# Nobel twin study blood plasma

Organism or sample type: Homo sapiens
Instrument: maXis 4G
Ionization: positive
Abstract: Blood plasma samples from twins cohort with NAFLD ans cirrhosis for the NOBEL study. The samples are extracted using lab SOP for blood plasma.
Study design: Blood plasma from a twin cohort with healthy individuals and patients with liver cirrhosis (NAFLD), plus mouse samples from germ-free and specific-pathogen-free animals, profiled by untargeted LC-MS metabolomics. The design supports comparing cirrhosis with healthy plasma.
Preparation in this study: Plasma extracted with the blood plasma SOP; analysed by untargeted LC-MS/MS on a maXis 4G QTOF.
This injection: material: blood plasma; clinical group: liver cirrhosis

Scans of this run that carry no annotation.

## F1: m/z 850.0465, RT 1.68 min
```text
850.0374  18%
809.0050  15%
807.9994  100%
675.9785  12%
473.1117  7%
339.9359  6%
319.9302  7%
299.9319  9%
279.0449  6%
227.9279  10%
```

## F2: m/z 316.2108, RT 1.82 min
```text
316.2146  100%
286.1326  8%
243.0466  8%
234.1797  10%
234.0406  7%
184.1792  9%
128.1103  15%
123.1159  11%
102.0920  55%
81.0696  18%
```

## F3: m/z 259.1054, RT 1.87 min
```text
259.1078  100%
228.1426  6%
217.0159  6%
182.0969  9%
177.1267  6%
150.0912  9%
136.9281  7%
130.9985  12%
98.9712  6%
80.9451  6%
```

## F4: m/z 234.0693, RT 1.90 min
```text
234.0682  64%
211.0659  23%
167.0459  78%
151.0988  73%
151.0489  16%
150.0905  56%
150.0522  100%
149.0061  38%
136.0692  12%
120.0108  54%
```

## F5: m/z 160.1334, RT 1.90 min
```text
160.1350  87%
148.0345  11%
142.1248  11%
141.9591  11%
141.0895  22%
125.0043  17%
114.1282  100%
114.0857  11%
95.0844  11%
88.9318  11%
```

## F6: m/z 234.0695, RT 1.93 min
```text
191.0558  62%
187.0278  83%
165.0049  92%
153.0278  87%
152.9475  70%
150.0901  62%
136.0907  96%
136.0754  94%
99.0420  72%
76.0396  100%
```

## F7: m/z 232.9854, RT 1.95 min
```text
232.9866  100%
220.9523  14%
218.0289  16%
209.0498  20%
186.0155  12%
181.0497  13%
163.0270  13%
153.0300  29%
143.9969  32%
142.0790  14%
```

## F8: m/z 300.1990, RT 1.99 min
```text
202.1062  29%
193.1378  48%
171.1039  30%
169.0885  30%
143.0945  100%
134.0755  30%
123.1123  64%
115.0741  27%
85.0648  38%
81.0758  26%
```

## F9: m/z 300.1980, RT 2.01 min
```text
300.1979  75%
259.0510  18%
251.1483  20%
250.1531  68%
248.2372  18%
242.1410  18%
227.0880  20%
193.1380  100%
159.0686  20%
123.1181  18%
```

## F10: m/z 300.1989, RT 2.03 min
```text
300.1984  100%
268.1311  16%
260.1634  17%
227.1452  14%
216.1257  23%
193.1360  31%
159.0639  16%
139.0343  15%
123.1171  19%
84.0813  21%
```

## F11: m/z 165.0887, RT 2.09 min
```text
165.0892  100%
147.0430  14%
143.9940  19%
131.9104  11%
129.9738  18%
118.9639  18%
102.9719  14%
84.9584  29%
```

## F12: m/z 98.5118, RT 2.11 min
```text
97.0034  14%
96.0320  21%
96.0114  100%
87.0035  85%
85.0201  5%
77.9286  17%
```

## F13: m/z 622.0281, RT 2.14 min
```text
622.0288  100%
558.0179  4%
540.0070  10%
477.9942  5%
351.9562  3%
290.9258  3%
274.9352  4%
267.9466  3%
247.9320  3%
243.9388  4%
```

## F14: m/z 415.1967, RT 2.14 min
```text
349.6657  21%
301.0839  35%
219.1314  100%
203.0543  20%
165.0780  21%
140.0691  38%
132.9889  20%
132.1030  39%
89.0562  31%
86.0982  25%
```

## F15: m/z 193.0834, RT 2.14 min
```text
193.0865  100%
175.1078  28%
169.9583  36%
135.0464  96%
126.9977  27%
123.1176  51%
99.0046  42%
98.9885  37%
91.0536  30%
84.9582  49%
```

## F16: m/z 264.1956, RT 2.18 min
```text
264.1977  100%
247.2493  11%
247.1811  15%
238.0938  13%
227.0450  12%
221.0346  12%
205.0628  11%
161.1259  12%
107.0510  20%
93.0732  12%
```

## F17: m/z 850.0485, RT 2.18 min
```text
850.0590  18%
809.0039  26%
808.0005  100%
675.9913  8%
563.9638  6%
451.9628  6%
321.0019  5%
317.9400  6%
299.9249  5%
245.9371  7%
```

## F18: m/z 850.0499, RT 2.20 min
```text
850.0491  37%
809.0033  13%
807.9980  100%
675.9796  13%
430.9655  8%
429.3368  7%
320.9128  6%
297.9380  7%
244.9851  7%
226.0741  6%
```

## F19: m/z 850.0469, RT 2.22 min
```text
809.0071  13%
807.9979  100%
807.8959  7%
762.8376  6%
675.9840  15%
523.9602  8%
431.9388  7%
247.9298  9%
228.9115  8%
175.9865  7%
```

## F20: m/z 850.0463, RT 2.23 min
```text
809.0009  10%
807.9988  100%
571.1157  9%
543.9523  9%
523.9588  7%
339.9383  9%
319.9368  8%
304.9260  13%
245.9383  13%
212.9168  14%
```

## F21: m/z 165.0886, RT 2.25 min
```text
165.0863  100%
162.0128  14%
156.0035  14%
146.0027  10%
133.0536  12%
122.0079  13%
120.0800  13%
113.9578  6%
99.0020  12%
84.9606  19%
```

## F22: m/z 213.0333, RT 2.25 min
```text
213.0342  83%
159.9708  12%
150.0555  100%
149.0716  19%
132.0443  81%
127.0019  9%
110.9749  9%
105.0429  10%
84.9585  17%
77.0788  8%
```

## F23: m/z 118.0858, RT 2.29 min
```text
118.0876  100%
113.9617  4%
112.9783  5%
107.0198  12%
99.0234  5%
```

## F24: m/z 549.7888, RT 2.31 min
```text
549.7964  100%
540.5128  17%
536.9922  23%
526.9968  70%
526.5018  15%
497.4420  13%
481.2597  22%
343.4210  16%
324.1401  15%
115.9574  17%
```

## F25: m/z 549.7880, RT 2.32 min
```text
531.5079  24%
527.0394  17%
526.9881  100%
526.4933  22%
523.9780  19%
498.5153  17%
299.0277  20%
229.9216  22%
208.0996  16%
84.0788  18%
```

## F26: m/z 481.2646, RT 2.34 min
```text
481.2614  100%
479.3268  18%
405.0676  5%
398.1503  5%
345.4027  6%
343.0175  5%
301.1261  7%
267.0563  5%
168.9813  5%
84.0788  5%
```

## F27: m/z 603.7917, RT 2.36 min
```text
603.7884  100%
594.7938  20%
579.5426  17%
523.8401  16%
445.2513  33%
399.9456  17%
302.0978  37%
284.0873  55%
235.0981  19%
120.0790  65%
```

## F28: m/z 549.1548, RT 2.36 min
```text
549.1489  70%
526.9905  100%
507.5034  48%
373.1218  27%
356.1137  29%
355.1153  56%
217.1428  23%
150.0897  33%
133.9695  36%
132.0819  58%
```

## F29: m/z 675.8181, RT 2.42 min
```text
675.8206  100%
671.9156  20%
667.3176  25%
609.5443  17%
503.1757  19%
445.2750  19%
322.9577  16%
305.9420  17%
186.1312  18%
128.8923  16%
```

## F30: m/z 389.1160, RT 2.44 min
```text
389.1190  100%
373.0983  7%
372.1148  12%
371.1066  43%
353.1002  16%
254.1197  7%
236.1048  11%
227.1239  7%
226.1300  10%
166.0891  6%
```

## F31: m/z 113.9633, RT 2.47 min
```text
113.9636  100%
90.0022  10%
```

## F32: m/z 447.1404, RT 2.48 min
```text
386.1678  12%
363.9483  12%
299.1308  14%
272.1015  13%
254.1010  17%
254.0815  23%
253.0970  100%
236.0673  14%
210.0937  39%
180.0824  41%
```

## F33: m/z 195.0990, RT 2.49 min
```text
195.0978  100%
155.0389  21%
154.9768  19%
154.1192  41%
137.0951  38%
136.1089  25%
135.0752  22%
135.0488  31%
132.9610  21%
109.1064  21%
```

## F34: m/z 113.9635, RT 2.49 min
```text
113.9612  100%
110.9739  18%
90.9461  13%
```

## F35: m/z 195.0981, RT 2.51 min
```text
195.0970  60%
179.0877  20%
170.9400  25%
167.0393  23%
154.1212  100%
138.0953  24%
137.0965  51%
136.1148  22%
135.0447  41%
90.9455  19%
```

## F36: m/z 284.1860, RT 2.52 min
```text
284.1870  100%
218.9121  23%
214.0858  17%
165.0437  17%
156.0192  16%
137.0595  25%
135.0083  18%
127.1256  21%
95.0829  25%
85.0282  68%
```

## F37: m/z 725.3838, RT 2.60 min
```text
725.3898  100%
686.9010  31%
670.3935  45%
618.3317  33%
528.9485  43%
503.4804  43%
493.2565  31%
213.0101  33%
199.0767  49%
159.0937  62%
```

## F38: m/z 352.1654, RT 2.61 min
```text
352.1687  100%
334.1534  5%
206.1009  5%
205.0975  45%
189.0726  10%
188.0705  49%
159.0904  17%
146.0609  8%
120.0796  81%
103.0551  7%
```

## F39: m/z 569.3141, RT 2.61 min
```text
569.3160  100%
524.5335  6%
456.2508  8%
424.2692  8%
323.1851  7%
295.1571  11%
208.1133  11%
201.1275  12%
173.1295  12%
166.0588  7%
```

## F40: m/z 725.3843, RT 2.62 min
```text
725.3876  100%
515.2502  26%
412.2514  16%
395.2339  25%
379.1942  18%
371.9617  16%
355.1147  32%
208.9636  18%
197.1330  17%
132.0788  22%
```

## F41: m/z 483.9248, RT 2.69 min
```text
481.2348  30%
424.8926  24%
395.2093  31%
351.6924  23%
309.1878  29%
288.1009  22%
159.0928  55%
132.1020  100%
87.1016  25%
86.0953  92%
```

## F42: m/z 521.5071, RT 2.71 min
```text
507.4983  100%
498.5211  23%
454.3461  27%
400.8293  16%
359.9747  20%
321.1265  18%
317.1216  15%
272.0913  16%
227.9456  16%
136.0779  15%
```

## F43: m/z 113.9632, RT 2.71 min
```text
113.9640  100%
90.9458  7%
```

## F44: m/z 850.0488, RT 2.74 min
```text
850.0521  20%
809.0096  16%
808.9686  8%
808.0051  100%
675.9910  10%
466.1177  7%
431.9477  7%
352.8814  8%
319.9387  9%
212.9128  9%
```

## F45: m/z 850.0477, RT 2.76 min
```text
850.0453  31%
809.0087  15%
807.9973  100%
553.8145  8%
543.9730  11%
523.9395  10%
462.9924  8%
235.9643  8%
229.9217  10%
228.9133  10%
```

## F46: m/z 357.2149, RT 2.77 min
```text
357.2135  100%
291.1937  9%
251.1534  9%
250.1546  65%
216.1211  25%
202.1068  13%
159.0640  10%
143.0918  23%
123.1144  15%
115.0363  6%
```

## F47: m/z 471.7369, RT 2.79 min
```text
406.1828  15%
397.6877  28%
397.1849  10%
350.1436  12%
324.1615  11%
297.1529  13%
296.1515  17%
159.0921  11%
132.1030  46%
86.0966  100%
```

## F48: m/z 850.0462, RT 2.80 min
```text
850.0475  21%
809.0052  15%
807.9987  100%
501.1022  7%
394.1646  7%
351.0824  7%
339.9397  6%
319.9401  10%
247.9341  13%
216.9522  7%
```

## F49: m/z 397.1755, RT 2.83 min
```text
397.1776  100%
352.1758  14%
351.1702  66%
220.0337  4%
190.0867  29%
164.0733  7%
144.0813  7%
119.0680  3%
118.0642  7%
117.0669  7%
```

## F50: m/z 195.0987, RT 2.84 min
```text
195.0972  100%
177.1068  52%
166.1005  31%
152.0692  26%
151.0371  30%
136.0490  45%
135.0460  39%
130.9484  24%
124.0045  27%
103.0384  41%
```

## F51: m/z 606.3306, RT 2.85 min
```text
606.3362  100%
540.7774  20%
424.0948  19%
405.2052  21%
313.0842  19%
306.1256  17%
225.1718  28%
173.1280  19%
170.0588  18%
159.0922  34%
```

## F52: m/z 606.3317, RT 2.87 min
```text
606.3323  100%
565.3401  9%
396.1937  15%
391.2017  9%
382.1972  9%
267.0019  10%
225.1671  12%
173.1274  11%
159.0922  17%
86.0957  12%
```

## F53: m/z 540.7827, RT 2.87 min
```text
507.5072  57%
499.0023  23%
498.4925  100%
497.0281  19%
436.1066  18%
395.4875  23%
350.0393  19%
324.9436  19%
251.1020  17%
95.0139  18%
```

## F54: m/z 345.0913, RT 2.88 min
```text
345.0905  100%
329.0754  3%
263.0831  3%
252.0952  3%
211.1231  3%
170.9948  3%
167.0210  3%
123.0639  13%
123.0433  3%
122.0584  59%
```

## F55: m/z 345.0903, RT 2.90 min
```text
345.0923  100%
343.2178  2%
305.2464  2%
285.2821  3%
261.0977  2%
260.9943  2%
182.9935  2%
135.1174  2%
123.0662  4%
122.0606  37%
```

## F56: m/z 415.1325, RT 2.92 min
```text
415.1317  100%
413.2583  2%
393.0496  3%
208.9126  2%
193.1063  8%
192.1004  30%
164.9853  3%
134.0970  5%
133.0866  4%
132.0807  12%
```

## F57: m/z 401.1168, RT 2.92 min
```text
401.1147  100%
399.1868  12%
259.1624  7%
225.1716  8%
190.0881  10%
179.0943  16%
178.0850  95%
159.0687  9%
134.0951  7%
133.0873  17%
```

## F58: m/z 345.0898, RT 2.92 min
```text
345.0934  100%
339.0378  14%
330.0306  13%
286.2836  12%
203.1053  12%
200.1247  17%
164.9855  14%
150.0086  14%
135.0783  12%
122.0606  50%
```

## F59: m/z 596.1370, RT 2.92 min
```text
596.1375  100%
530.2692  11%
492.8273  12%
475.1273  13%
291.0307  10%
286.0531  33%
262.9619  9%
254.0796  10%
207.0644  13%
121.0288  10%
```

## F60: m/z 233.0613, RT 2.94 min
```text
224.0547  17%
217.9860  16%
167.0566  16%
166.0365  42%
165.1798  22%
149.0448  77%
149.0066  23%
148.0753  100%
131.0046  19%
115.9666  21%
```
